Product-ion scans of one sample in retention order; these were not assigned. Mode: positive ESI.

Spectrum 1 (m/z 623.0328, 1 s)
540.006 999
623.033 988
477.989 398
558.017 334
393.970 248
475.993 237
455.987 195
415.971 145
413.976 142
541.009 125

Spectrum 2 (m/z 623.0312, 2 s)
540.005 999
623.032 985
477.989 403
558.016 346
475.994 240
393.970 228
455.987 209
413.977 157
415.973 142
541.009 140

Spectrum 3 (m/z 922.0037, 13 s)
922.016 999
301.143 119
622.027 99
790.008 55
644.042 48
579.680 48
221.014 47
643.330 44

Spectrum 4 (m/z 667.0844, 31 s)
622.029 999
152.056 125
540.011 125
623.047 122
557.992 60
642.568 52
190.961 51
294.997 43
336.945 43
412.990 43

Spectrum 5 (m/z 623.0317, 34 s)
623.031 999
540.006 980
477.989 400
558.017 325
475.993 228
393.970 228
455.987 190
413.976 152
415.971 145
541.008 123

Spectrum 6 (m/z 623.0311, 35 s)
540.005 999
623.030 975
477.988 395
558.015 326
393.969 230
475.992 227
455.986 201
413.976 138
415.971 131
541.007 122

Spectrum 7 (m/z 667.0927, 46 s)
622.036 999
540.016 160
152.059 155
623.029 106
455.988 76
189.079 64
323.892 62
459.261 57
125.991 54

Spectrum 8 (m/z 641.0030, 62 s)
602.021 999
204.081 286
603.023 278
97.982 257
457.859 196
477.998 196
201.110 188
212.057 188
152.058 185
178.965 180

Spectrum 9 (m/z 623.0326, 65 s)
540.006 999
623.031 991
477.990 384
558.017 328
393.971 238
475.994 232
455.988 176
415.973 144
413.977 142
541.009 120

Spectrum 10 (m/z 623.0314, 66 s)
540.007 999
623.034 977
477.990 400
558.018 335
475.994 243
393.971 225
455.987 208
413.977 163
415.973 138
541.009 127

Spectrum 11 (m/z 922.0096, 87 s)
922.003 999
622.023 166
301.145 100
613.650 84
760.485 74
644.016 68

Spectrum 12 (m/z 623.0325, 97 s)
623.032 999
540.005 977
477.989 377
558.017 346
393.970 255
475.993 226
455.987 193
413.978 145
415.972 137
541.008 132

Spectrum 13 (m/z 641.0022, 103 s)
602.022 999
603.031 421
396.924 282
462.094 261
427.783 237

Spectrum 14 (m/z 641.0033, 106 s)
602.020 999
540.012 522
273.153 238
361.904 208
392.885 208
451.258 202

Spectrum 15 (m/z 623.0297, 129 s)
623.031 999
540.006 942
477.987 387
558.017 324
475.992 220
393.970 217
455.987 187
415.972 127
413.976 124
331.954 123

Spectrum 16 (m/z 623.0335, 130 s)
623.032 999
540.006 984
477.988 416
558.017 358
475.994 232
393.970 218
455.987 192
413.976 137
415.973 124
331.952 123

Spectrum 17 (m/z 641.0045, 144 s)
602.022 999
501.825 472
513.798 403
112.053 398
468.290 388
641.010 368
415.915 363
464.304 363
594.174 343
174.029 333

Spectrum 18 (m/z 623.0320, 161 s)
540.005 999
623.031 924
477.989 372
558.016 341
475.994 219
393.971 212
455.988 194
413.976 144
415.973 134
541.010 121

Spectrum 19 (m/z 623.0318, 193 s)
540.006 999
623.031 947
477.990 365
558.016 335
475.994 235
393.971 220
455.987 212
415.972 141
413.976 137
541.008 113

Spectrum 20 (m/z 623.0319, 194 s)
623.032 999
540.006 973
477.989 396
558.016 346
475.994 228
393.971 208
455.987 194
413.976 145
415.972 133
541.008 118

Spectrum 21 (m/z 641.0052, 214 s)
602.019 999
138.052 480
448.774 442
223.155 373
400.662 364
151.086 360
129.106 304
357.988 304
436.841 296
315.195 291

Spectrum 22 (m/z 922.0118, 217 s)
922.011 999
622.030 127
708.939 73
754.731 67
785.138 57
502.909 56
186.096 54
474.185 54
677.978 49
644.012 49

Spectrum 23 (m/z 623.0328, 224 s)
540.008 999
623.033 987
477.992 356
558.018 346
475.994 217
393.972 216
455.987 187
413.977 148
415.974 138
331.955 109

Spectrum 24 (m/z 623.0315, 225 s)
540.007 999
623.032 963
477.989 386
558.017 310
393.970 236
475.994 225
455.989 207
413.977 151
415.973 147
331.954 125

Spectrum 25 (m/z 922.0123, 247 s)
922.012 999
622.027 142
188.111 80
260.164 77
855.830 75
301.135 67
124.040 66
179.122 66
627.072 63
161.096 62

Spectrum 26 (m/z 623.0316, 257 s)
623.032 999
540.006 973
477.989 361
558.017 332
475.993 220
393.970 210
455.988 192
413.978 143
415.973 141
541.008 120

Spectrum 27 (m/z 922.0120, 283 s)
922.009 999
622.037 119
101.073 112
187.077 109
344.191 96
136.074 87
128.080 78
151.078 72
105.065 69
230.079 61

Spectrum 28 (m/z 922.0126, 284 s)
922.013 999
622.029 183
136.073 100
116.070 94
129.097 82
401.199 75
757.380 75
644.018 71
244.093 68
457.184 68

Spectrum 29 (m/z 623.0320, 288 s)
540.006 999
623.032 981
477.989 413
558.017 325
475.993 243
393.970 242
455.988 207
413.975 139
541.010 123
415.971 123

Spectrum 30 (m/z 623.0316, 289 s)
623.031 999
540.006 995
477.988 377
558.016 324
475.993 214
393.970 207
455.988 201
413.977 142
415.972 140
541.008 120

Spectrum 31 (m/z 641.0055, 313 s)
602.026 999
215.141 301
120.081 251
218.139 201
199.071 199
337.051 183
115.053 179
129.103 161
614.340 155
603.035 153

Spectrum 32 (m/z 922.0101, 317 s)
922.010 999
301.142 114
211.148 108
129.103 92
563.296 88
121.077 84
110.068 83
622.017 83
244.092 81
363.111 76

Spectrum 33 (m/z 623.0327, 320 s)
540.006 999
623.031 986
477.989 406
558.016 345
393.970 242
475.994 222
455.987 188
415.972 140
413.978 139
331.954 132

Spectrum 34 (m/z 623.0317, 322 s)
540.004 999
623.029 990
477.988 388
558.016 323
475.993 222
455.986 210
393.969 205
413.976 153
415.972 136
541.009 130

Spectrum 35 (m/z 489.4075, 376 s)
444.350 999
489.407 325
445.347 260
254.094 76
124.042 71
178.084 65
276.075 64
225.161 59
336.134 58
446.329 55

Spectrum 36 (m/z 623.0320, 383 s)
623.032 999
540.005 980
477.990 382
558.017 361
393.970 235
475.992 205
455.987 191
413.977 147
331.955 136
415.972 124

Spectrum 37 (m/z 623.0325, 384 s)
623.032 999
540.006 976
477.989 424
558.016 348
393.971 246
475.994 224
455.988 209
413.978 161
415.972 146
541.009 138

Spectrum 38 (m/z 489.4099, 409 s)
444.350 999
489.405 348
445.356 269
446.350 162
157.128 66
251.028 62
211.043 60
237.034 59
426.333 59
427.346 57

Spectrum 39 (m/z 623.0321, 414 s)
540.006 999
623.032 921
477.990 411
558.017 353
393.971 233
475.993 215
455.987 208
413.977 132
415.973 127
331.954 111

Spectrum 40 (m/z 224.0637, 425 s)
116.970 999
117.978 976
207.030 791
208.032 681
191.001 543
209.009 543
149.025 497
109.065 433
147.101 427
151.079 387

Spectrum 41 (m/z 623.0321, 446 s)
540.007 999
623.032 938
477.990 418
558.016 332
393.971 239
475.993 238
455.988 206
415.973 169
413.977 151
331.955 112

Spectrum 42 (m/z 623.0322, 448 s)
540.006 999
623.033 949
477.990 378
558.017 310
393.970 216
475.994 201
455.988 182
331.954 135
413.977 135
415.971 125

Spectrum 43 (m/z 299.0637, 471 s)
299.062 999
283.031 706
267.001 459
284.031 355
225.042 286
285.030 242
281.051 198
265.023 128
268.999 120
227.025 107

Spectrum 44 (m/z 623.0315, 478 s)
623.031 999
540.006 981
477.989 410
558.016 354
393.969 226
475.994 219
455.988 200
413.976 141
541.008 131
415.973 128

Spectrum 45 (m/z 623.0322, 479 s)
623.031 999
540.005 951
477.988 393
558.016 322
393.971 232
475.994 223
455.988 173
413.975 137
415.974 134
331.953 116

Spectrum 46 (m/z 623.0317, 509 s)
540.007 999
623.032 956
477.990 442
558.017 355
475.994 293
393.972 235
455.988 218
413.976 166
415.972 135
541.009 116

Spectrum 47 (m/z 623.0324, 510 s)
540.006 999
623.032 828
477.990 374
558.017 334
475.994 251
455.988 214
393.970 201
413.977 139
415.973 118
331.955 117

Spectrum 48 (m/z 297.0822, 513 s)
283.029 999
267.001 438
225.039 384
265.016 191
281.054 175
284.031 147
270.989 81
267.999 78
226.043 73
266.021 72

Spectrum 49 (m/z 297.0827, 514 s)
283.031 999
267.001 729
285.023 414
225.041 353
281.050 349
265.018 341
284.034 289
226.043 213
250.163 109
295.161 109

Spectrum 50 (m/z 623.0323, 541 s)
540.006 999
623.032 849
477.990 367
558.017 338
475.993 264
393.971 218
455.987 204
413.977 168
415.972 153
331.954 127

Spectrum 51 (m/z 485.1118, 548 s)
485.112 999
301.059 614
225.048 410
227.042 407
299.064 229
226.047 166
224.065 164
302.068 164
300.064 147
223.066 135

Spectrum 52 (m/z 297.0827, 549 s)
283.032 999
225.040 360
267.001 323
281.050 247
284.033 185
265.019 126
250.166 109
285.023 105
268.996 80
267.998 79

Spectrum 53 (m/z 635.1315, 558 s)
635.131 999
357.067 238
285.008 157
225.061 156
300.062 142
356.071 131
225.037 123
299.068 120
224.062 120
302.060 103

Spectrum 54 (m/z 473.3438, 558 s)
473.345 999
432.201 81
430.193 75
114.035 54
121.105 52
370.166 50
333.166 42
315.153 41

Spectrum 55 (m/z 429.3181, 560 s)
429.319 999
171.013 190
182.129 161
387.192 123
221.175 53
125.071 50
385.178 41
137.070 40
427.235 39
180.102 38

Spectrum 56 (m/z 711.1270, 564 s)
711.132 999
361.027 148
417.040 145
223.057 118
360.027 99
359.037 93
299.060 87
708.490 86
225.061 75
357.067 75

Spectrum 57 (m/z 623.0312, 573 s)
540.006 999
623.032 945
477.990 382
558.016 329
393.971 252
475.994 219
455.988 196
413.977 160
415.971 134
331.953 128

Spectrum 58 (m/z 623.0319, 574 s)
540.006 999
623.032 952
477.990 395
558.017 348
393.971 231
475.993 221
455.987 209
413.977 163
415.973 146
541.009 134

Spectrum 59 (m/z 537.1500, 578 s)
285.010 999
355.070 917
225.043 785
299.061 779
223.064 739
282.278 419
356.073 299
286.010 289
303.018 279
300.062 231

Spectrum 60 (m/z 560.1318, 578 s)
560.134 999
301.061 394
358.069 316
227.043 314
225.058 312
287.008 217
302.062 191
228.039 179
223.066 179
357.066 179

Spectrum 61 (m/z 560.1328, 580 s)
560.130 999
225.055 278
227.041 247
301.059 238
300.062 234
287.006 212
357.066 206
302.061 200
224.065 199
358.069 187

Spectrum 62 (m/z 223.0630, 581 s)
209.016 999
179.097 979
207.034 868
152.109 736
169.039 703
210.012 657
135.067 618
152.025 585
123.030 506
163.091 506

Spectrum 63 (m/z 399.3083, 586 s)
399.310 999
291.175 102
194.082 88
283.154 56
167.148 55
337.255 55

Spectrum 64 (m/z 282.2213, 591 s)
282.223 999
134.097 571
211.136 124
210.125 79
235.142 79
135.099 55
170.094 37
181.051 30
238.114 27
212.142 23

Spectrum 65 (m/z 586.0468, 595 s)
558.018 999
475.993 539
586.049 415
393.966 260
455.988 201
559.032 152
282.274 102
134.045 93
109.070 92
382.110 92

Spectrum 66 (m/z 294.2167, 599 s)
249.161 999
294.219 557
221.168 431
137.071 302
125.070 296
247.140 254
250.162 184
237.116 124
151.088 122
134.099 105

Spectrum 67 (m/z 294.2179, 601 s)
249.160 999
294.217 391
221.163 365
125.069 313
250.165 195
247.142 164
193.133 135
222.177 132
137.069 104
213.120 101

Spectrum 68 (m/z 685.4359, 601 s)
685.438 999
608.381 48
211.028 33
189.156 33
213.025 31
435.292 30
390.173 30
355.069 28

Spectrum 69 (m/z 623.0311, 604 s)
623.032 999
540.005 986
477.989 384
558.018 322
393.971 212
455.987 211
475.993 209
415.972 152
413.976 151
541.009 125

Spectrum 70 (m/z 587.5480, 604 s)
587.550 999
558.019 637
586.046 145
393.962 79
475.985 72
559.015 67
545.289 61
290.004 55
119.086 51
211.095 49

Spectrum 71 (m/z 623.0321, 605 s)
540.006 999
623.031 887
477.988 374
558.016 337
393.970 223
475.993 198
455.986 189
413.977 151
541.007 133
415.973 126

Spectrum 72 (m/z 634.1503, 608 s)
634.150 999
357.067 819
358.070 796
301.060 716
225.059 539
300.061 403
227.040 392
299.062 383
356.071 379
223.064 367

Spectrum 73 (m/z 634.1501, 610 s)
357.067 999
634.152 981
358.067 742
287.009 633
223.063 566
301.057 425
225.058 397
361.025 394
224.064 354
299.062 343

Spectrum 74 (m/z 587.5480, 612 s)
587.550 999
558.015 460
475.989 83
413.972 62
331.948 56
585.370 50
149.137 48
457.007 43
559.020 40
322.243 38

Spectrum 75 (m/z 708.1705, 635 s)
708.170 999
357.069 816
361.028 650
356.071 534
301.060 515
358.068 472
300.061 419
223.065 415
225.058 415
355.070 358

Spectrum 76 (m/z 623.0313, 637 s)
540.006 999
623.032 981
477.990 385
558.017 331
475.995 218
393.971 189
455.988 185
413.977 132
415.973 114
331.955 111

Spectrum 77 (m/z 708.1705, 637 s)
708.169 999
357.068 671
361.026 502
356.069 421
301.060 419
358.070 395
299.063 381
223.065 353
355.069 352
225.058 329

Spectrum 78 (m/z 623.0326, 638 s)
540.007 999
623.033 958
477.990 370
558.016 332
475.992 247
393.970 213
455.987 174
413.979 140
415.972 132
541.010 120

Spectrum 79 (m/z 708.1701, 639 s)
708.169 999
357.067 952
358.069 701
361.028 641
301.061 616
356.072 577
223.064 515
355.071 469
299.061 424
300.063 399

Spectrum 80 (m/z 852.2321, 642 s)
355.072 999
223.064 846
299.061 694
359.027 430
356.068 342
300.063 281
429.088 274
225.044 250
373.084 227
357.072 207

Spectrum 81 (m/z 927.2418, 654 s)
355.069 999
299.061 362
356.071 241
371.102 240
223.061 234
357.069 227
359.022 216
285.010 182
300.067 150
297.088 142

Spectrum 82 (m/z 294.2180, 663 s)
249.160 999
294.217 447
125.070 357
221.164 253
137.071 243
247.143 193
248.142 119
250.161 116
134.093 83
193.127 78

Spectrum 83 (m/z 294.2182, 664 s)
249.160 999
294.219 402
221.166 288
247.142 280
134.094 199
125.072 129
292.206 125
193.133 116
237.124 110
222.228 99

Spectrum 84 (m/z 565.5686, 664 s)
310.311 999
282.278 763
283.282 302
311.313 215
299.305 207
281.297 168
327.338 145
309.332 140
328.339 73
565.570 61

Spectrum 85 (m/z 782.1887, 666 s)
782.187 999
357.067 830
355.068 593
356.070 459
299.063 447
361.027 397
223.064 345
301.059 331
358.068 294
300.063 287

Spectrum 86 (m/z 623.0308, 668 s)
540.007 999
623.032 868
477.989 435
558.016 301
393.971 258
475.995 210
415.972 195
455.987 178
413.977 142
331.956 129

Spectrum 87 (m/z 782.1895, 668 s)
782.188 999
357.070 819
355.068 516
356.071 495
299.063 418
223.063 394
361.025 384
301.059 348
300.061 326
373.096 286

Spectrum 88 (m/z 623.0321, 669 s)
540.007 999
623.032 951
558.019 341
477.990 327
475.993 236
393.970 226
455.988 182
413.977 163
331.953 145
415.973 138

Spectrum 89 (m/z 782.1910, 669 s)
782.188 999
357.068 614
355.067 555
356.073 534
299.062 418
301.059 384
300.062 383
358.068 377
361.026 361
223.063 325

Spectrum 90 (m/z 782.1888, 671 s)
782.186 999
357.070 754
299.062 747
355.069 713
356.070 629
361.027 531
301.062 472
358.066 414
359.031 397
223.062 351

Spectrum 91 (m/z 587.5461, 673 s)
587.550 999
558.018 94
586.046 77
132.986 49
469.221 49
246.045 48
246.924 48
112.051 47

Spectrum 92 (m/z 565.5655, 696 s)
282.279 999
310.312 965
299.303 259
283.280 245
311.313 171
281.304 127
309.326 127
120.080 75
563.352 69
300.312 66

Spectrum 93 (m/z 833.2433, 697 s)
239.093 999
299.061 784
355.069 781
167.057 422
300.063 246
356.074 245
359.031 213
225.043 188
360.027 165
168.055 162

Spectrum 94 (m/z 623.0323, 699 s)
540.007 999
623.031 915
477.989 424
475.993 373
558.019 365
393.971 305
455.987 240
415.970 195
413.977 174
351.959 168

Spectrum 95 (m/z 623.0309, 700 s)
623.034 999
540.008 928
477.986 492
558.015 347
393.969 277
475.997 231
455.987 211
415.972 202
331.955 173
413.977 172

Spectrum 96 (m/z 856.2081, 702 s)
856.209 999
357.067 954
355.068 813
356.070 760
299.062 516
361.025 447
223.065 410
358.065 377
300.063 365
360.030 355

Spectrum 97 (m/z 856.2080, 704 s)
357.069 999
856.209 934
355.070 833
356.072 798
299.062 739
361.024 404
358.070 384
301.060 379
360.028 344
359.029 312

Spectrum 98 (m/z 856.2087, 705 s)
856.206 999
357.066 820
355.070 750
356.069 570
299.061 488
358.068 352
361.029 341
301.062 331
223.063 312
359.026 310

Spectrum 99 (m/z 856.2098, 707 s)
856.203 999
357.066 976
356.071 625
355.072 567
299.062 545
359.028 480
358.067 477
361.025 458
360.031 368
223.066 367

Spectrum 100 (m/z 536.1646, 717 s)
299.062 999
167.055 383
300.062 250
344.977 181
281.052 142
301.060 132
359.027 129
415.038 107
282.279 100
225.042 89

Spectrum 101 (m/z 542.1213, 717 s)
542.122 999
301.061 369
300.060 229
302.056 134
169.054 123
167.057 100
151.040 77
419.021 77
299.060 74
282.037 68

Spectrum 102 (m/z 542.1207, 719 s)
542.125 999
302.057 259
301.066 248
299.061 218
300.063 181
167.056 175
346.979 126
345.971 116
348.982 107
362.030 107

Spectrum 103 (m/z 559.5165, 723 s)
559.520 999
214.061 56
201.120 54
247.095 53

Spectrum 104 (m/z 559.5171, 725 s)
559.517 999
133.975 75
227.039 51
203.081 51
382.209 51
235.195 47

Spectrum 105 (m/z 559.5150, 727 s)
559.514 999
299.061 101
557.453 93
121.100 76
229.046 53

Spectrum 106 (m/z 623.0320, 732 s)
540.006 999
623.025 699
477.989 565
558.010 472
393.972 268
475.995 254
541.007 209
413.974 188
331.956 156
125.994 108

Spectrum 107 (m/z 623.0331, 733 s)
540.008 999
623.033 956
477.994 548
558.014 464
475.994 349
455.984 295
393.972 221
541.010 182
415.973 175
395.970 142

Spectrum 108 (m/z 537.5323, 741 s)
282.280 999
283.281 284
281.297 226
299.306 131
284.283 42

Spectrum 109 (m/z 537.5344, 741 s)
282.282 999
281.298 148
283.277 105
299.315 80
126.057 48
313.105 38
298.170 38
135.972 36
256.261 36
157.081 35

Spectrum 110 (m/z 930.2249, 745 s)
930.227 999
355.069 849
356.069 741
357.067 730
299.065 659
361.026 532
301.060 478
359.031 446
373.101 421
300.060 416

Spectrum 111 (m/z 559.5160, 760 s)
559.515 999
517.259 43

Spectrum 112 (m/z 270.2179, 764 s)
225.158 999
226.145 358
168.103 324
169.088 170
270.220 148
140.105 140
207.149 109
227.146 80
167.113 75
179.122 72

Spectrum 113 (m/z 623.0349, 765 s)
540.008 999
623.031 991
475.997 454
558.013 446
477.986 293
455.996 256
393.971 254
413.976 215
494.001 161
291.936 154

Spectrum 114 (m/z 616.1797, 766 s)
357.066 999
241.090 721
167.056 675
301.059 663
358.072 659
239.096 540
287.005 532
359.067 529
240.095 470
356.071 434

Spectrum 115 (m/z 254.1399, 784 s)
254.141 999
107.059 315
213.112 273
172.088 246
148.087 235
210.113 130
173.082 78
145.074 78
214.116 63
135.113 59

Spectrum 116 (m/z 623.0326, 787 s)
540.007 999
623.033 972
477.989 393
558.017 343
475.994 276
393.972 256
455.988 176
413.978 172
415.971 152
541.012 122

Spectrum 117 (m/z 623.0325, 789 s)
540.006 999
623.032 951
477.988 366
558.018 315
475.994 215
393.970 202
455.988 187
413.978 151
415.973 128
541.009 117

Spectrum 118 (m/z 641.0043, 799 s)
602.022 999
622.031 476
596.015 199
195.114 198
497.161 192
144.075 181
396.805 166
112.080 159
250.945 152
205.134 145

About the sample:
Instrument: maXis
Run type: blank
Title: C.acnes and S.aureus BHI coculture
